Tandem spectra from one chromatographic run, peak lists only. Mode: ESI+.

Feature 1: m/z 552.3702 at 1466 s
	105.068 77
	339.266 12
	343.129 25
	355.261 12
	412.293 14
	414.290 15
	534.360 70
	535.357 28
	549.318 60
	550.327 100

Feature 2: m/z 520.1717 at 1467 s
	270.083 36
	271.080 15
	288.084 100
	289.073 17
	293.121 30
	300.088 13
	330.131 10
	338.249 12
	404.128 16
	443.297 13

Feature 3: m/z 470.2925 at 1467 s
	105.062 13
	106.034 18
	130.063 16
	277.210 27
	295.225 48
	299.200 19
	303.117 13
	453.268 18
	468.307 19
	470.286 100

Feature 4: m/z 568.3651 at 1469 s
	105.067 12
	339.261 9
	414.301 100
	415.303 30
	416.302 8
	534.361 23
	535.362 7

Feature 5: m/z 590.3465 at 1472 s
	341.276 1
	414.306 1
	415.298 2
	416.302 7
	417.307 1
	454.290 14
	455.298 5
	552.353 1
	571.386 1
	590.343 100

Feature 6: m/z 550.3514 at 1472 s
	321.256 10
	339.283 15
	343.130 15
	414.299 100
	415.296 23
	417.301 12
	435.204 14
	535.370 15
	548.334 31
	548.474 15

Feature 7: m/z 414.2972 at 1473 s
	91.048 54
	105.072 100
	110.054 29
	277.107 33
	307.202 29
	336.308 30
	339.271 59
	382.287 35
	396.254 36
	397.290 90

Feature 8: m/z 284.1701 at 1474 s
	95.077 8
	97.007 4
	99.020 8
	105.069 12
	106.063 3
	109.121 5
	113.029 8
	123.123 4
	126.034 44
	284.168 100

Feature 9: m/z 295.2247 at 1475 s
	95.083 38
	105.062 68
	107.111 42
	116.965 49
	117.069 57
	119.085 100
	130.065 48
	263.192 72
	277.240 71
	279.179 65

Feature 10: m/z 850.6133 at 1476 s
	343.137 60
	356.063 64
	373.208 46
	383.328 47
	467.271 100
	486.286 68
	553.266 65
	554.283 47
	663.282 48
	835.578 67

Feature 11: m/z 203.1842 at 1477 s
	91.049 50
	93.068 26
	95.082 83
	96.086 21
	103.049 36
	105.070 100
	109.103 44
	119.085 55
	123.121 23
	133.103 23

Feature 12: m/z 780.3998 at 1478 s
	271.134 37
	285.139 57
	286.131 14
	299.147 43
	373.182 100
	374.176 15
	387.202 95
	388.200 27
	574.249 13
	765.432 13

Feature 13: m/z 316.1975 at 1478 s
	92.051 42
	94.048 36
	105.067 100
	106.071 36
	109.099 75
	123.029 35
	136.063 59
	284.071 45
	299.198 43
	300.195 60

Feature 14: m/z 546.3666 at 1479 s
	95.081 19
	105.074 19
	145.086 17
	291.232 35
	335.256 23
	355.262 100
	356.266 35
	408.155 16
	544.245 16
	544.459 17

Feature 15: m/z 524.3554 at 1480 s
	105.074 35
	121.068 43
	283.182 30
	291.226 100
	327.193 43
	343.208 36
	353.252 35
	504.321 35
	522.300 47
	524.358 67

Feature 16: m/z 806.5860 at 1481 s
	130.033 20
	313.209 26
	343.113 32
	359.079 20
	401.186 24
	789.530 19
	790.546 49
	793.510 21
	794.522 25
	806.576 100

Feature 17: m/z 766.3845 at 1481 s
	271.116 91
	272.122 30
	285.129 80
	286.129 31
	359.165 75
	373.184 100
	374.189 31
	763.542 25
	764.549 22
	766.381 35

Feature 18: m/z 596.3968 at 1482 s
	93.064 19
	355.250 21
	442.332 100
	443.329 25
	458.323 23
	495.344 21
	562.382 30
	571.458 28
	581.426 55
	596.392 44

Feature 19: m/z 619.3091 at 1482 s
	91.047 10
	115.049 9
	321.151 100
	322.145 16
	482.313 16
	483.335 11
	570.302 11
	586.387 11
	603.396 9
	617.477 22

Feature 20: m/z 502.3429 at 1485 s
	107.084 36
	110.057 36
	130.037 30
	133.086 68
	291.228 100
	295.209 29
	365.116 35
	460.103 29
	468.299 30
	500.379 40

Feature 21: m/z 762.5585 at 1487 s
	285.146 4
	287.257 6
	307.253 5
	316.104 5
	359.154 4
	745.529 35
	746.530 11
	747.522 6
	760.557 15
	762.555 100

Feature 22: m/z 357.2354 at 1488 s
	105.066 100
	106.073 34
	119.097 45
	120.083 48
	131.081 79
	159.161 35
	273.197 39
	278.191 34
	304.215 35
	355.284 84

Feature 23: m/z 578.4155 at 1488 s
	109.095 17
	353.226 27
	355.259 21
	479.387 44
	480.379 17
	497.406 21
	501.374 100
	544.277 18
	547.316 18
	576.362 67

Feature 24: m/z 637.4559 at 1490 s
	128.108 10
	321.143 21
	483.390 100
	484.399 16
	501.400 17
	619.442 64
	620.446 25
	621.451 11
	635.436 20
	637.451 63

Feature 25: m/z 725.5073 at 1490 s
	117.066 100
	343.137 13
	499.386 11
	517.412 18
	535.403 26
	537.481 16
	706.467 21
	722.490 40
	723.489 41
	725.497 71

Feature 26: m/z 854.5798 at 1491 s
	130.065 28
	292.236 26
	340.873 28
	343.122 85
	350.107 29
	457.280 27
	478.267 28
	838.550 32
	840.487 35
	854.590 100

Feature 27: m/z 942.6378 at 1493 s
	95.079 63
	310.057 63
	323.110 78
	343.140 93
	357.205 78
	367.178 74
	632.280 65
	663.225 63
	698.231 100
	885.481 62

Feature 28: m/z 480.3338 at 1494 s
	103.052 26
	105.065 32
	121.065 34
	291.232 100
	301.139 60
	307.163 25
	309.193 46
	318.245 24
	343.127 78
	385.255 34

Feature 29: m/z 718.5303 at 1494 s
	301.141 25
	302.144 12
	343.136 8
	371.293 68
	389.304 20
	547.317 8
	701.508 24
	702.502 9
	705.474 12
	718.529 100

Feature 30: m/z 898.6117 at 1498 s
	343.132 100
	344.138 24
	411.260 21
	411.345 23
	414.217 19
	469.172 23
	495.095 20
	603.532 23
	654.439 28
	883.603 19

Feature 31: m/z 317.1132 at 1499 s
	93.008 78
	104.020 84
	105.050 98
	110.103 100
	209.756 64
	280.169 82
	289.006 76
	289.173 66
	302.020 56
	302.157 76

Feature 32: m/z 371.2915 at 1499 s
	105.063 58
	107.085 36
	119.083 18
	121.100 14
	281.231 29
	319.266 19
	324.321 18
	337.267 44
	369.386 31
	371.293 100

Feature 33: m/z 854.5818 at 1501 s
	133.083 20
	292.227 24
	382.074 17
	498.289 19
	502.356 22
	610.421 27
	628.229 20
	838.563 43
	839.567 29
	854.583 100

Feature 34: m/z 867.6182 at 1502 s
	130.060 20
	275.132 19
	317.211 18
	383.216 19
	387.285 48
	498.339 20
	515.345 100
	516.349 81
	521.297 18
	651.447 21

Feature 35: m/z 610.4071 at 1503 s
	100.075 46
	283.257 9
	301.142 9
	412.276 22
	456.345 100
	457.349 44
	461.300 10
	592.379 14
	607.371 9
	610.398 11

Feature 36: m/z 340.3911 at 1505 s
	91.045 1
	97.009 1
	109.094 1
	194.939 1
	277.177 1
	282.164 1
	284.131 1
	301.143 11
	338.102 2
	340.391 100

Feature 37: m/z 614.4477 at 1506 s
	335.208 37
	343.130 54
	397.250 28
	457.309 30
	476.278 38
	595.466 29
	597.416 100
	598.406 40
	599.403 30
	612.309 38

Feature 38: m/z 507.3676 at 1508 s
	299.199 4
	301.211 7
	335.240 9
	336.227 5
	353.252 62
	354.249 12
	355.251 6
	371.258 100
	372.267 20

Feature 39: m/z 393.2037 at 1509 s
	93.062 6
	103.058 5
	105.065 16
	115.089 6
	121.022 5
	259.145 5
	329.238 6
	357.266 7
	390.199 7
	393.205 100

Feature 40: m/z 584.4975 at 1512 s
	105.073 5
	111.054 4
	287.266 5
	412.344 4
	414.307 6
	415.263 4
	567.479 8
	569.419 16
	570.426 4
	584.498 100

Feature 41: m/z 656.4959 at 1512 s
	105.071 11
	291.208 15
	321.153 27
	322.154 27
	343.129 100
	344.133 31
	499.381 11
	637.246 12
	639.456 25
	656.495 86

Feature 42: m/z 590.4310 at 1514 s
	270.035 19
	291.230 25
	317.231 23
	319.213 21
	335.241 19
	343.121 26
	447.262 45
	573.399 100
	574.408 41
	587.426 18

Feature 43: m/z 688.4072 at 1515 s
	284.716 44
	313.750 40
	338.145 39
	375.283 66
	392.321 100
	393.206 53
	393.293 66
	413.259 37
	419.229 44
	629.345 55

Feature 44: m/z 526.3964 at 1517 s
	335.240 11
	353.250 42
	354.251 19
	355.266 30
	356.272 10
	371.257 100
	372.258 36
	373.269 7
	471.350 22
	472.349 10

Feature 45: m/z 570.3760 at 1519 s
	337.253 4
	355.262 100
	356.263 23
	373.274 23
	374.281 4
	517.328 4
	570.376 5

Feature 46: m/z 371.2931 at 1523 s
	95.076 14
	107.082 17
	109.097 11
	119.087 11
	121.098 8
	275.198 9
	321.261 10
	339.268 7
	355.260 11
	371.290 100

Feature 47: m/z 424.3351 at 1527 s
	105.072 5
	109.094 5
	339.262 5
	371.293 100
	372.298 17

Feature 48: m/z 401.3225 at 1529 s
	95.079 19
	105.069 11
	121.098 21
	277.215 96
	278.220 25
	295.227 100
	296.221 23
	365.302 59
	366.312 30
	399.275 56

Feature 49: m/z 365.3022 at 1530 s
	91.043 100
	106.086 95
	118.062 46
	277.223 66
	289.212 49
	295.238 85
	296.240 64
	309.218 44
	319.254 46
	349.178 84

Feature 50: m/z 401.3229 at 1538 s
	95.080 9
	105.067 8
	121.101 8
	277.215 58
	278.227 8
	295.226 100
	296.231 19
	347.287 8
	365.307 12
	366.293 10

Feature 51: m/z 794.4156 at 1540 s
	285.135 40
	299.145 35
	300.154 11
	373.186 64
	374.187 22
	387.205 100
	388.201 30
	389.228 12
	401.213 12
	423.303 28

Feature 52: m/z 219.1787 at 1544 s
	91.050 48
	97.061 21
	105.069 100
	107.083 74
	109.099 21
	115.050 30
	119.082 47
	121.095 55
	163.110 27
	219.177 25

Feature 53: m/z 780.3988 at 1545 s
	271.118 22
	285.134 100
	286.134 18
	299.141 11
	373.183 93
	374.198 15
	423.311 15
	427.303 11
	533.314 35
	534.321 28

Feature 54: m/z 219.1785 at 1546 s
	91.049 68
	105.068 100
	107.083 40
	111.079 19
	115.055 22
	117.068 27
	119.085 23
	121.093 30
	123.078 18
	129.069 18

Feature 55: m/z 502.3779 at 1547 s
	271.151 9
	291.233 42
	292.227 8
	315.183 6
	335.248 7
	359.210 100
	360.208 17
	441.312 6
	485.351 49
	486.346 17

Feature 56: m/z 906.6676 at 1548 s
	154.074 63
	293.220 84
	305.975 100
	335.254 60
	357.124 72
	393.053 67
	423.312 87
	434.249 73
	533.248 57
	592.156 63

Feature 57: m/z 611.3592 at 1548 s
	355.262 100
	356.266 22
	357.263 6
	369.289 6
	373.271 24
	374.270 4
	611.358 74

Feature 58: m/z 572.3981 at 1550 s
	355.263 100
	356.265 24
	373.272 24
	374.273 7
	570.513 4

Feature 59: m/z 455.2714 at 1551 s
	133.079 10
	281.216 5
	291.222 7
	315.181 36
	319.221 36
	320.235 8
	438.436 7
	441.319 8
	453.262 6
	455.275 100

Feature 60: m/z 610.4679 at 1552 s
	337.234 6
	355.262 100
	356.265 34
	357.262 8
	373.275 23
	374.276 11
	375.311 5
	414.299 38
	415.302 14
	557.410 7

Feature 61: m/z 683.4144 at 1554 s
	105.068 100
	106.075 10
	283.177 8
	343.138 7
	373.206 7
	477.264 6
	589.421 34
	639.935 6
	680.462 12
	681.485 11

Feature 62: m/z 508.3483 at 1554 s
	119.088 11
	335.231 22
	339.276 8
	353.246 39
	354.245 19
	355.264 9
	371.261 100
	372.263 42
	373.266 10
	422.230 8

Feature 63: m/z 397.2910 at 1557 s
	98.089 100
	105.068 72
	107.065 76
	109.074 77
	148.079 69
	256.113 69
	271.147 73
	292.108 69
	313.217 68
	395.234 69

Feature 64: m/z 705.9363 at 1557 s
	105.068 67
	268.263 7
	305.152 7
	563.495 39
	564.514 9
	565.513 100
	565.703 11
	566.517 60
	567.517 12
	703.475 15

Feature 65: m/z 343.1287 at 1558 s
	105.069 36
	115.069 10
	121.060 11
	191.137 11
	301.131 13
	326.157 13
	327.088 10
	341.266 50
	341.385 22
	343.133 100

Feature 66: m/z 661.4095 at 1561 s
	105.070 100
	329.190 11
	343.122 29
	344.127 12
	355.259 68
	356.269 24
	371.239 8
	567.443 11
	584.465 32
	661.418 9

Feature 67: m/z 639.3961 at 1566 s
	103.052 4
	105.068 100
	106.069 16
	321.152 8
	329.186 4
	343.130 15
	344.123 4
	637.438 4
	639.403 8

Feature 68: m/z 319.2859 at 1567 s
	105.075 42
	107.891 45
	117.074 37
	137.143 40
	270.182 41
	271.162 46
	285.237 45
	286.240 40
	301.247 46
	317.123 100

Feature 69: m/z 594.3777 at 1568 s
	133.086 5
	292.240 6
	339.262 6
	355.266 7
	414.300 100
	415.309 27
	448.258 13
	574.405 14
	575.402 14
	592.422 8

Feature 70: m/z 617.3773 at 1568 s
	105.068 100
	106.072 11
	321.152 6
	329.192 5
	454.284 7
	477.275 5
	523.405 5
	540.455 6
	615.408 8
	617.372 15

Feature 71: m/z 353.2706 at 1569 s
	103.051 32
	105.070 100
	130.071 27
	279.114 27
	287.233 33
	291.262 33
	316.174 31
	319.258 92
	336.160 39
	351.273 65

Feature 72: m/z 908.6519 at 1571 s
	276.115 93
	343.119 88
	353.222 81
	412.256 98
	461.023 98
	497.245 100
	503.370 91
	569.592 98
	675.878 91
	732.943 88

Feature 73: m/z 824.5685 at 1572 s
	301.202 11
	343.128 29
	397.177 11
	423.297 23
	424.310 10
	509.367 11
	529.347 100
	530.345 11
	808.533 21
	824.569 47

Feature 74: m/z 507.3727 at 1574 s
	119.085 6
	293.177 5
	335.236 22
	353.249 54
	354.248 12
	371.257 100
	372.262 21
	505.357 4

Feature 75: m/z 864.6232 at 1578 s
	113.064 38
	339.298 52
	341.291 81
	358.118 57
	446.237 39
	566.430 63
	677.255 41
	847.618 69
	848.592 59
	849.576 100

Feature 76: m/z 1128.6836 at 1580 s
	105.071 65
	106.075 5
	133.080 12
	147.076 6
	329.189 30
	330.195 6
	373.222 7
	477.260 4
	591.544 4
	1128.683 100

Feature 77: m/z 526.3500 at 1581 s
	309.260 11
	337.250 8
	353.243 12
	355.262 100
	356.270 22
	371.262 41
	372.262 8
	373.269 52
	374.276 8
	471.349 8

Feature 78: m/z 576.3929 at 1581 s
	105.068 85
	106.077 9
	117.082 4
	315.152 4
	329.185 4
	371.241 4
	576.398 100

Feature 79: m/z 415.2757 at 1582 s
	103.051 27
	105.073 41
	271.149 100
	274.180 18
	277.233 29
	295.225 79
	302.105 61
	365.299 46
	397.301 38
	413.285 36

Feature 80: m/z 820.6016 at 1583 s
	301.266 4
	316.104 4
	423.317 20
	438.309 4
	457.257 4
	803.577 18
	804.570 29
	805.588 5
	807.525 5
	820.590 100

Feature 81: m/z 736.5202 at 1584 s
	261.221 8
	297.242 12
	592.531 18
	593.535 14
	594.544 5
	717.454 5
	719.493 22
	720.495 12
	734.488 15
	736.519 100

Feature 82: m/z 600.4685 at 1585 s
	105.066 18
	331.223 15
	343.210 13
	415.252 100
	416.257 17
	552.740 13
	565.332 13
	583.465 14
	598.307 15
	600.467 61

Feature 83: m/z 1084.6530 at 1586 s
	105.067 58
	106.078 4
	133.085 13
	327.176 4
	329.190 19
	330.195 4
	353.188 3
	373.211 6
	1084.657 100

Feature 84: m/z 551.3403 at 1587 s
	103.052 7
	105.068 100
	106.070 10
	279.102 5
	329.190 9
	343.129 4
	373.223 7
	428.320 5
	549.334 5
	551.347 12

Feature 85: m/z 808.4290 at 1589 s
	285.132 59
	299.148 55
	313.164 69
	387.201 100
	388.206 69
	389.199 39
	401.220 84
	402.221 30
	423.316 36
	513.298 25

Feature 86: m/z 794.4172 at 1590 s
	109.022 32
	272.127 23
	285.129 100
	299.155 38
	359.170 27
	373.189 68
	387.205 72
	388.204 28
	401.211 43
	794.428 38

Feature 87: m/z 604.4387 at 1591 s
	121.059 18
	301.142 15
	305.249 41
	416.253 17
	447.261 32
	587.416 100
	588.429 35
	589.427 33
	601.505 49
	602.494 28

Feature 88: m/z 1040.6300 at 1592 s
	105.068 48
	106.071 5
	133.083 4
	251.145 3
	327.180 3
	329.191 21
	330.190 5
	373.223 2
	1023.587 4
	1040.630 100

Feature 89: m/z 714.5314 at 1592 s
	115.071 7
	331.244 5
	415.282 4
	633.469 4
	634.445 7
	697.508 15
	698.514 10
	711.411 5
	712.494 4
	714.533 100

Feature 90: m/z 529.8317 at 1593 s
	103.053 7
	105.068 100
	289.100 6
	321.234 5
	327.170 8
	329.184 14
	357.205 5
	373.205 19
	477.271 7
	511.361 8

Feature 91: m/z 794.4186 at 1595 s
	109.029 19
	271.117 14
	285.132 59
	299.147 71
	373.186 55
	374.187 38
	387.199 100
	388.200 33
	458.236 14
	794.423 81

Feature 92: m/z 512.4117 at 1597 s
	283.171 14
	327.198 100
	328.200 16
	339.292 14
	340.283 12
	369.304 13
	375.187 17
	376.196 17
	495.396 13
	510.557 73

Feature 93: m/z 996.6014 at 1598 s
	105.069 84
	106.074 12
	133.087 6
	329.187 29
	330.204 6
	374.216 5
	979.583 6
	980.576 9
	981.559 6
	996.600 100

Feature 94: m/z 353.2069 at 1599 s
	91.050 91
	92.040 37
	99.037 31
	105.071 100
	109.065 30
	133.091 46
	271.175 30
	298.230 30
	335.304 51
	351.283 37

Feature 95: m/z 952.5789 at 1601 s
	105.073 100
	251.182 30
	312.917 42
	383.279 31
	423.289 42
	427.247 45
	491.279 33
	779.467 31
	854.104 32
	952.571 50

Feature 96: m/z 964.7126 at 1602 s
	265.211 25
	270.029 23
	331.921 23
	399.285 24
	453.030 25
	479.334 42
	499.330 30
	615.163 30
	744.752 30
	964.724 100

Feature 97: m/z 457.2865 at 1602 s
	121.057 8
	277.209 8
	291.236 16
	315.182 30
	316.178 11
	321.236 8
	440.330 16
	442.334 9
	455.278 19
	457.290 100

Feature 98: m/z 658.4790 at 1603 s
	103.036 12
	152.028 11
	301.145 12
	377.194 10
	419.317 12
	473.267 10
	524.295 10
	641.474 33
	642.478 12
	658.481 100

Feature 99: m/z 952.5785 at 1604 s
	103.048 5
	105.068 100
	106.079 20
	133.082 7
	307.264 7
	329.191 13
	330.195 7
	800.392 5
	936.557 29
	937.513 7

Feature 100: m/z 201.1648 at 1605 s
	91.047 94
	93.064 34
	101.033 38
	107.110 34
	115.062 100
	129.051 43
	131.080 26
	132.960 32
	133.118 19
	180.042 29

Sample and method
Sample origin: Bacteria (unidentified marine isolate)
Instrument: micrOTOF-Q II
Preparation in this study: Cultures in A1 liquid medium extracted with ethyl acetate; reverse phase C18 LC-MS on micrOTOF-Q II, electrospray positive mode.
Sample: extract: ethyl acetate; medium: A1 liquid medium; insecticidal activity class: C; method: C18 reverse phase, ESI positive, micrOTOF-Q II; material: bacterial culture extract
Data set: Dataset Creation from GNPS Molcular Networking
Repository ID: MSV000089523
